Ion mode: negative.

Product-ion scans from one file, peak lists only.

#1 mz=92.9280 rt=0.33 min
<pre>
'92.9280' '100'
</pre>

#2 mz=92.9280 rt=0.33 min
<pre>
'92.9281' '100'
'93.0207' '6'
</pre>

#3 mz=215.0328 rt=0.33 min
<pre>
'215.0328' '100'
</pre>

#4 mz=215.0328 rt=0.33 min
<pre>
'202.0788' '100'
'61.9884' '81'
</pre>

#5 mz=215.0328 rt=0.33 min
<pre>
'202.0788' '100'
'61.9884' '74'
</pre>

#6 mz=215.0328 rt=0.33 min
<pre>
'61.9885' '100'
'202.0788' '93'
</pre>

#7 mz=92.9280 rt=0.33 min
<pre>
'92.9281' '100'
'65.0146' '2'
</pre>

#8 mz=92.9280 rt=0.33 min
<pre>
'92.9280' '100'
'65.0145' '6'
</pre>

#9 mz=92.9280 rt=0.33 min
<pre>
'92.9280' '100'
'65.0145' '7'
</pre>

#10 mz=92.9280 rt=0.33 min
<pre>
'92.9282' '100'
'93.0208' '28'
</pre>

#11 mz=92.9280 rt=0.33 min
<pre>
'92.9281' '100'
'65.0146' '8'
</pre>

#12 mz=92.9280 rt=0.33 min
<pre>
'92.9281' '100'
'65.0146' '10'
</pre>

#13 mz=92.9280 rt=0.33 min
<pre>
'92.9280' '100'
'65.0145' '12'
</pre>

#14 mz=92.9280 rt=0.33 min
<pre>
'93.0207' '100'
'92.9280' '98'
</pre>

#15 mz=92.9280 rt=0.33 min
<pre>
'92.9281' '100'
'65.0145' '22'
</pre>

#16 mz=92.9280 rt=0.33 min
<pre>
'93.0207' '100'
'92.9281' '48'
</pre>

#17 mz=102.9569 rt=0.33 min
<pre>
'102.9569' '100'
'44.9982' '20'
</pre>

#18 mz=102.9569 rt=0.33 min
<pre>
'102.9568' '100'
'103.0175' '62'
'103.0400' '23'
</pre>

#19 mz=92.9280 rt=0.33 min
<pre>
'92.9280' '100'
'93.0207' '4'
</pre>

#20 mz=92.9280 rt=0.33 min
<pre>
'92.9281' '100'
'93.0207' '26'
'93.0098' '4'
</pre>

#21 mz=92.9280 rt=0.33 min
<pre>
'92.9281' '100'
'93.0207' '26'
'93.0097' '5'
</pre>

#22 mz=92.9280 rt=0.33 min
<pre>
'92.9281' '100'
'93.0207' '25'
'93.0098' '4'
</pre>

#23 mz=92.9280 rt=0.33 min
<pre>
'92.9281' '100'
'93.0206' '28'
'93.0097' '5'
</pre>

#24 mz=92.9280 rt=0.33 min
<pre>
'92.9281' '100'
'93.0206' '36'
'93.0097' '6'
</pre>

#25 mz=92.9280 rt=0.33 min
<pre>
'92.9281' '100'
'93.0207' '43'
'93.0099' '6'
</pre>

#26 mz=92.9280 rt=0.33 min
<pre>
'92.9281' '100'
'93.0207' '48'
'93.0098' '7'
</pre>

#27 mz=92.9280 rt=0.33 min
<pre>
'92.9281' '100'
'93.0207' '61'
'93.0098' '9'
</pre>

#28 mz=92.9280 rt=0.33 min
<pre>
'92.9282' '100'
'93.0208' '99'
'93.0099' '15'
</pre>

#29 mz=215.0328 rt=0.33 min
<pre>
'215.0323' '100'
'61.9884' '78'
'202.0788' '46'
'146.9659' '46'
</pre>

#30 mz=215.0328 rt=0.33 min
<pre>
'215.0325' '100'
'202.0788' '66'
'61.9884' '39'
</pre>

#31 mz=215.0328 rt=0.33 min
<pre>
'215.0324' '100'
'202.0788' '77'
</pre>

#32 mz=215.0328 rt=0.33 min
<pre>
'215.0327' '100'
'202.0788' '66'
'61.9885' '55'
</pre>

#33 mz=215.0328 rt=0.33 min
<pre>
'215.0324' '100'
'202.0788' '62'
</pre>

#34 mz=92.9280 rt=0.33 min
<pre>
'92.9281' '100'
'93.0207' '8'
'93.0099' '1'
'92.9077' '1'
</pre>

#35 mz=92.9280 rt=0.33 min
<pre>
'92.9281' '100'
'93.0206' '13'
</pre>

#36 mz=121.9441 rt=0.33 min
<pre>
'61.9885' '100'
'121.9442' '42'
</pre>

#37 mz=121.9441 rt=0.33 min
<pre>
'61.9884' '100'
'121.9441' '43'
</pre>

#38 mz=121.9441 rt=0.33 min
<pre>
'61.9884' '100'
'121.9440' '42'
</pre>

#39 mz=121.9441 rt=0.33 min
<pre>
'61.9884' '100'
'121.9440' '42'
</pre>

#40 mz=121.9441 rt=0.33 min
<pre>
'61.9885' '100'
'121.9441' '38'
</pre>

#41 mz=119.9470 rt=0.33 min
<pre>
'61.9884' '100'
'119.9470' '37'
</pre>

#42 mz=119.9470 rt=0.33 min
<pre>
'61.9884' '100'
'119.9470' '43'
</pre>

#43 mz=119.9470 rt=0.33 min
<pre>
'61.9885' '100'
'119.9472' '45'
</pre>

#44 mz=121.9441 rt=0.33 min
<pre>
'119.9470' '100'
'121.9441' '33'
</pre>

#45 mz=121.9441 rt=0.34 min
<pre>
'61.9885' '100'
'121.9440' '9'
</pre>

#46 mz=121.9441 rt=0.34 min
<pre>
'61.9885' '100'
'121.9441' '11'
</pre>

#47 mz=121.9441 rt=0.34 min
<pre>
'61.9885' '100'
'121.9441' '11'
</pre>

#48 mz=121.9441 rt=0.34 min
<pre>
'61.9884' '100'
'121.9441' '11'
</pre>

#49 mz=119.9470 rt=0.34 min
<pre>
'119.9470' '100'
</pre>

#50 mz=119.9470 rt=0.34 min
<pre>
'61.9885' '100'
'119.9471' '12'
</pre>

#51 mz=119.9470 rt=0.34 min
<pre>
'61.9884' '100'
'119.9470' '10'
</pre>

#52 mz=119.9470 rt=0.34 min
<pre>
'61.9884' '100'
'119.9470' '11'
</pre>

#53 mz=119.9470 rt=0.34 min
<pre>
'61.9885' '100'
'119.9471' '11'
</pre>

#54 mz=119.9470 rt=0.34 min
<pre>
'61.9884' '100'
'119.9470' '12'
</pre>

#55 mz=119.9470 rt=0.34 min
<pre>
'61.9885' '100'
'119.9471' '12'
'93.0207' '6'
</pre>

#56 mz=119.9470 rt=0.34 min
<pre>
'61.9885' '100'
'119.9471' '11'
'93.0207' '6'
</pre>

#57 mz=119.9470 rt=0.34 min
<pre>
'61.9885' '100'
'119.9471' '11'
'93.0207' '10'
</pre>

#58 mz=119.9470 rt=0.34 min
<pre>
'61.9885' '100'
'93.0207' '12'
'119.9471' '11'
</pre>

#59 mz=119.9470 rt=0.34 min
<pre>
'61.9884' '100'
'93.0207' '23'
'119.9471' '10'
</pre>

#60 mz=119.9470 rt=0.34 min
<pre>
'61.9884' '100'
'93.0207' '35'
'119.9471' '8'
</pre>
